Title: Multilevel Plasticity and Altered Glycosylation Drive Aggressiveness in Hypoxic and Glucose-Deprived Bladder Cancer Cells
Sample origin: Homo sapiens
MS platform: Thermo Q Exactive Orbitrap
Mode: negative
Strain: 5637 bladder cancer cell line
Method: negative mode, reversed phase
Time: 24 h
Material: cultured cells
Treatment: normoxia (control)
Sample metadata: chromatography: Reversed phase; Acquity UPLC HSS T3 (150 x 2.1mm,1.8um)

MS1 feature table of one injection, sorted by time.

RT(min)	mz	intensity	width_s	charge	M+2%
0.19	308.899	6.8e4	38	-	-
0.19	186.864	6.0e4	34	-	-
0.19	159.982	5.7e4	20	-	-
0.19	92.919	5.5e4	25	-	-
0.19	267.875	5.2e4	8	-	-
0.22	343.823	1.6e5	37	-	-
0.22	147.941	1.3e5	39	-	-
0.22	218.964	9.7e4	40	-	-
0.22	358.974	7.8e4	38	-	-
0.22	379.822	6.7e4	35	-	-
0.24	222.914	3.7e5	40	-	-
0.24	223.912	3.5e5	40	-	-
0.24	155.897	3.0e5	40	-	-
0.24	311.834	2.2e5	39	-	-
0.24	237.908	1.4e5	40	-	-
0.24	191.929	1.3e5	39	-	-
0.24	367.787	1.1e5	36	-	-
0.24	226.981	8.2e4	30	-	-
0.24	318.799	6.5e4	12	-	-
0.24	102.956	5.8e4	22	-	-
0.24	229.964	5.5e4	16	-	-
0.26	213.888	4.2e5	41	-	-
0.26	143.864	3.3e5	40	-	-
0.26	342.845	2.6e5	38	-	-
0.26	195.894	1.8e5	40	-	-
0.26	356.843	6.9e4	33	-	-
0.26	309.869	6.3e4	18	-	-
0.26	272.960	5.3e4	7	-	-
0.28	125.898	1.8e5	40	-	-
0.28	396.839	1.1e5	35	-	-
0.28	174.963	6.2e4	17	-	-
0.30	184.934	2.9e5	36	-	-
0.30	185.878	5.9e4	13	-	-
0.30	270.913	5.4e4	9	-	-
0.32	291.867	1.4e5	40	-	-
0.32	336.893	6.1e4	20	-	-
0.32	296.840	5.1e4	29	-	-
0.35	194.905	3.3e5	40	-	-
0.35	229.959	1.6e5	36	-	-
0.35	198.936	1.5e5	42	-	-
